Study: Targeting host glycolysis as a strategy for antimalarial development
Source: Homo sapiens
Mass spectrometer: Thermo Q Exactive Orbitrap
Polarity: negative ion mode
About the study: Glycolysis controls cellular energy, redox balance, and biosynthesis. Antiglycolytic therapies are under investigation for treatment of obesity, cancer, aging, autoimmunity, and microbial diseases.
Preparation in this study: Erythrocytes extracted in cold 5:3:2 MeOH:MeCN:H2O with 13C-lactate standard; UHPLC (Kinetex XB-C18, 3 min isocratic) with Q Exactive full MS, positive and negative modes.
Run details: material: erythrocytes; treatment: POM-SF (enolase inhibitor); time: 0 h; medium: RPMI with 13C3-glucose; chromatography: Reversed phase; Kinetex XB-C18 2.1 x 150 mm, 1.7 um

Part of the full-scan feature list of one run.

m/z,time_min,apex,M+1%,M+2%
135.970,0.33,8.0e3,-,-
186.051,0.33,7.9e3,-,-
90.922,0.33,7.7e3,-,-
232.998,0.35,6.2e3,-,-
83.021,0.36,9.5e3,-,-
223.028,0.37,7.9e3,-,-
238.975,0.37,6.2e3,-,-
63.991,0.39,8.4e3,-,-
116.931,0.39,8.3e3,-,-
201.113,0.40,7.7e3,-,-
177.058,0.40,6.7e3,-,-
91.930,0.41,8.0e3,-,-
189.077,0.41,6.3e3,-,-
195.051,0.44,8.9e3,-,-
204.903,0.44,8.3e3,-,-
68.014,0.45,9.9e3,-,-
238.119,0.46,8.4e3,-,-
116.931,0.46,7.4e3,-,-
219.175,0.46,7.2e3,-,-
393.963,0.48,7.4e3,-,-
97.028,0.50,9.7e3,-,-
148.039,0.50,8.7e3,-,-
165.055,0.50,8.2e3,-,-
211.072,0.50,7.8e3,-,-
121.024,0.50,6.3e3,-,-
115.022,0.52,9.8e3,-,-
89.924,0.52,8.7e3,-,-
131.008,0.52,8.1e3,-,-
118.968,0.52,6.8e3,-,-
115.001,0.52,6.6e3,-,-
151.014,0.53,9.3e3,-,-
186.051,0.53,9.0e3,-,-
201.113,0.53,7.8e3,-,-
141.010,0.53,7.4e3,-,-
167.082,0.54,8.4e3,-,-
232.869,0.57,9.3e3,-,-
192.077,0.57,9.3e3,-,-
159.065,0.57,9.1e3,-,-
143.990,0.57,8.6e3,-,-
318.974,0.57,8.4e3,-,-
428.874,0.58,8.0e3,-,-
353.049,0.58,7.7e3,-,-
143.009,0.59,8.9e3,-,-
152.001,0.59,8.6e3,-,-
121.051,0.59,8.4e3,-,-
141.054,0.61,8.6e3,-,-
92.033,0.61,7.3e3,-,-
80.000,0.61,6.8e3,-,-
94.040,0.62,9.6e3,-,-
125.023,0.62,9.2e3,-,-
211.133,0.62,8.3e3,-,-
60.008,0.63,8.1e3,-,-
369.925,0.64,9.3e3,-,-
142.974,0.64,8.7e3,-,-
118.021,0.64,8.5e3,-,-
186.051,0.64,7.7e3,-,-
183.040,0.64,7.2e3,-,-
142.995,0.66,7.8e3,-,-
171.065,0.67,9.8e3,-,-
171.047,0.67,7.0e3,-,-
209.093,0.68,7.3e3,-,-
170.027,0.70,8.9e3,-,-
101.006,0.70,8.4e3,-,-
192.077,0.70,6.9e3,-,-
147.029,0.71,8.5e3,-,-
89.924,0.71,7.8e3,-,-
130.094,0.72,1.0e4,-,-
109.022,0.72,9.9e3,-,-
141.010,0.72,9.5e3,-,-
180.066,0.72,8.8e3,-,-
73.039,0.72,8.7e3,-,-
176.933,0.72,8.5e3,-,-
115.001,0.72,8.2e3,-,-
123.038,0.72,7.5e3,-,-
97.028,0.73,9.5e3,-,-
393.963,0.73,8.6e3,-,-
141.054,0.73,8.2e3,-,-
61.988,0.73,7.6e3,-,-
134.938,0.73,7.0e3,-,-
213.149,0.75,8.8e3,-,-
131.089,0.75,8.2e3,-,-
175.071,0.75,8.2e3,-,-
180.049,0.75,7.7e3,-,-
109.998,0.76,1.0e4,-,-
168.029,0.76,8.7e3,-,-
223.072,0.76,7.6e3,-,-
163.050,0.76,7.4e3,-,-
165.055,0.77,9.5e3,-,-
209.057,0.79,8.8e3,-,-
238.119,0.80,8.4e3,-,-
175.995,0.81,8.1e3,-,-
152.001,0.82,9.2e3,-,-
143.990,0.82,8.6e3,-,-
175.050,0.82,8.2e3,-,-
145.051,0.84,9.0e3,-,-
139.022,0.84,8.4e3,-,-
94.040,0.84,8.1e3,-,-
128.053,0.85,8.2e3,-,-
86.000,0.85,8.0e3,-,-
208.072,0.85,7.9e3,-,-
144.040,0.86,9.4e3,-,-
219.175,0.86,7.2e3,-,-
183.138,0.88,6.9e3,-,-
338.060,0.89,9.6e3,-,-
109.022,0.89,9.0e3,-,-
142.013,0.89,7.3e3,-,-
119.008,0.90,9.5e3,-,-
131.089,0.92,9.7e3,-,-
121.050,0.92,9.3e3,-,-
218.958,0.94,1.0e4,-,-
183.040,0.94,1.0e4,-,-
101.006,0.94,7.8e3,-,-
238.119,0.94,7.3e3,-,-
116.931,0.95,9.4e3,-,-
137.071,0.95,8.4e3,-,-
163.078,0.95,8.1e3,-,-
140.082,0.95,7.7e3,-,-
118.049,0.95,7.4e3,-,-
77.012,0.95,6.6e3,-,-
198.051,0.97,9.6e3,-,-
260.104,0.97,9.6e3,-,-
186.051,0.97,8.8e3,-,-
170.027,0.97,8.5e3,-,-
434.266,0.97,8.2e3,-,-
205.072,0.97,7.6e3,-,-
89.924,0.97,7.4e3,-,-
223.118,0.98,9.3e3,-,-
209.067,0.98,9.3e3,-,-
171.047,0.98,9.1e3,-,-
83.049,0.98,7.9e3,-,-
165.029,0.98,7.8e3,-,-
151.014,0.98,7.8e3,-,-
160.039,0.98,7.4e3,-,-
163.050,0.99,9.0e3,-,-
125.927,0.99,8.5e3,-,-
180.066,0.99,7.9e3,-,-
116.931,0.99,7.2e3,-,-
151.061,1.01,9.9e3,-,-
184.035,1.01,8.4e3,-,-
131.008,1.01,7.8e3,-,-
142.013,1.01,6.3e3,-,-
83.026,1.02,8.5e3,-,-
163.039,1.03,1.0e4,-,-
83.032,1.03,9.6e3,-,-
305.023,1.03,8.4e3,-,-
192.077,1.05,8.7e3,-,-
167.996,1.50,1.0e4,-,-
203.082,1.65,1.0e4,-,-
109.022,1.68,1.0e4,-,-
167.082,1.68,9.9e3,-,-
142.995,1.68,8.8e3,-,-
109.998,1.69,9.6e3,-,-
174.946,1.71,9.3e3,-,-
189.979,1.74,9.8e3,-,-
165.055,1.85,9.4e3,-,-
115.022,1.85,9.2e3,-,-
144.040,1.85,9.1e3,-,-
148.039,1.85,8.9e3,-,-
237.116,1.85,7.8e3,-,-
116.931,1.85,7.8e3,-,-
90.932,1.87,9.4e3,-,-
167.056,1.87,8.2e3,-,-
96.031,1.88,9.2e3,-,-
133.013,1.88,8.9e3,-,-
168.029,1.88,8.8e3,-,-
237.974,1.88,8.7e3,-,-
183.004,1.88,7.8e3,-,-
173.046,1.88,7.4e3,-,-
172.957,1.89,8.5e3,-,-
167.082,1.92,9.4e3,-,-
189.979,1.92,8.3e3,-,-
260.104,1.97,8.9e3,-,-
171.065,1.97,8.2e3,-,-
119.008,1.98,9.6e3,-,-
200.173,1.98,7.8e3,-,-
115.022,2.00,7.8e3,-,-
174.946,2.01,8.0e3,-,-
211.072,2.02,7.9e3,-,-
183.040,2.02,7.6e3,-,-
211.133,2.04,9.0e3,-,-
179.082,2.04,8.5e3,-,-
130.094,2.05,9.4e3,-,-
157.011,2.05,8.4e3,-,-
215.042,2.06,9.6e3,-,-
254.959,2.06,7.7e3,-,-
178.050,2.06,7.6e3,-,-
60.008,2.06,7.5e3,-,-
167.082,2.07,8.7e3,-,-
138.038,2.07,8.6e3,-,-
190.949,2.09,7.6e3,-,-
172.097,2.10,9.2e3,-,-
94.040,2.11,7.1e3,-,-
212.979,2.13,9.8e3,-,-
163.050,2.13,9.4e3,-,-
142.995,2.13,7.6e3,-,-
167.056,2.14,9.6e3,-,-
187.133,2.16,8.8e3,-,-
131.008,2.16,8.0e3,-,-
60.987,2.18,1.0e4,-,-
147.040,2.18,9.5e3,-,-
183.004,2.18,8.4e3,-,-
73.039,2.18,8.4e3,-,-
147.967,2.19,7.7e3,-,-
198.051,2.20,8.7e3,-,-
218.958,2.20,8.2e3,-,-
125.023,2.22,9.8e3,-,-
168.029,2.22,8.9e3,-,-
135.970,2.23,9.3e3,-,-
151.061,2.23,8.7e3,-,-
143.990,2.26,6.1e3,-,-
179.082,2.27,8.7e3,-,-
121.051,2.27,8.7e3,-,-
209.067,2.27,8.4e3,-,-
207.105,2.27,7.6e3,-,-
83.049,2.27,7.5e3,-,-
159.055,2.27,7.3e3,-,-
144.102,2.27,7.1e3,-,-
219.007,2.27,6.7e3,-,-
80.964,2.28,9.2e3,-,-
172.957,2.28,9.2e3,-,-
219.175,2.28,8.3e3,-,-
211.133,2.28,6.8e3,-,-
238.119,2.30,8.3e3,-,-
194.081,2.30,7.9e3,-,-
347.040,2.30,7.5e3,-,-
149.023,2.32,9.5e3,-,-
140.082,2.32,7.3e3,-,-
209.093,2.35,8.2e3,-,-
305.023,2.35,7.7e3,-,-
92.033,2.36,9.0e3,-,-
153.041,2.36,8.0e3,-,-
118.049,2.36,7.7e3,-,-
88.998,2.36,6.7e3,-,-
213.149,2.37,8.2e3,-,-
118.931,2.37,7.9e3,-,-
270.943,2.39,9.5e3,-,-
353.049,2.39,9.0e3,-,-
198.051,2.39,9.0e3,-,-
161.011,2.40,9.9e3,-,-
73.039,2.40,8.8e3,-,-
60.008,2.40,8.5e3,-,-
223.118,2.40,8.0e3,-,-
171.047,2.40,7.5e3,-,-
160.039,2.41,9.2e3,-,-
109.022,2.41,8.7e3,-,-
173.056,2.41,8.5e3,-,-
165.029,2.41,8.2e3,-,-
144.102,2.42,8.3e3,-,-
175.071,2.42,8.3e3,-,-
75.018,2.44,7.8e3,-,-
106.917,2.45,7.0e3,-,-
131.008,2.46,7.2e3,-,-
123.038,2.46,7.0e3,-,-
183.040,2.48,8.0e3,-,-
142.995,2.48,7.6e3,-,-
117.003,2.48,7.4e3,-,-
214.072,2.49,9.8e3,-,-
89.924,2.49,8.2e3,-,-
130.058,2.49,7.4e3,-,-
142.013,2.50,9.2e3,-,-
143.020,2.50,8.4e3,-,-
209.067,2.50,7.2e3,-,-
86.000,2.51,9.3e3,-,-
143.009,2.51,8.8e3,-,-
195.051,2.51,7.3e3,-,-
167.056,2.54,9.4e3,-,-
205.072,2.54,7.5e3,-,-
203.082,2.55,8.3e3,-,-
185.056,2.55,8.2e3,-,-
264.160,2.57,7.9e3,-,-
186.051,2.57,7.9e3,-,-
179.082,2.57,7.3e3,-,-
80.000,2.58,8.8e3,-,-
204.903,2.58,8.6e3,-,-
159.047,2.58,7.1e3,-,-
130.094,2.62,7.5e3,-,-
137.071,2.62,7.3e3,-,-
115.022,2.63,9.2e3,-,-
135.970,2.63,9.2e3,-,-
173.046,2.63,8.6e3,-,-
242.220,2.64,8.0e3,-,-
209.067,2.66,9.6e3,-,-
134.060,2.66,7.8e3,-,-
151.014,2.66,6.4e3,-,-
157.011,2.67,9.0e3,-,-
116.919,2.67,8.0e3,-,-
125.023,2.68,9.7e3,-,-
127.998,2.71,9.1e3,-,-
208.072,2.71,8.3e3,-,-
187.097,2.72,1.0e4,-,-
180.059,2.72,6.8e3,-,-
165.055,2.74,9.9e3,-,-
201.113,2.74,7.5e3,-,-
154.995,2.75,8.4e3,-,-
101.006,2.76,9.9e3,-,-
165.058,2.76,8.7e3,-,-
192.077,2.76,8.6e3,-,-
198.051,2.76,8.5e3,-,-
115.030,2.76,8.4e3,-,-
160.060,2.76,8.2e3,-,-
99.055,2.76,7.6e3,-,-
94.040,2.76,7.1e3,-,-
183.004,2.77,7.1e3,-,-
180.066,2.79,9.0e3,-,-
142.995,2.79,7.7e3,-,-
369.925,2.79,7.1e3,-,-
210.921,2.80,9.1e3,-,-
208.072,2.81,9.5e3,-,-
183.040,2.81,8.4e3,-,-
151.014,2.81,7.9e3,-,-
370.923,2.82,9.3e3,-,-
143.990,2.86,9.2e3,-,-
130.058,2.86,8.2e3,-,-
73.019,2.86,7.5e3,-,-
75.026,2.88,9.4e3,-,-
125.927,2.88,8.1e3,-,-
205.072,2.88,8.1e3,-,-
180.058,2.88,7.4e3,-,-
108.055,2.89,6.1e3,-,-
115.022,2.90,8.6e3,-,-
238.119,2.92,7.9e3,-,-
236.992,2.93,8.6e3,-,-
131.008,2.94,7.1e3,-,-
140.082,2.97,7.5e3,-,-
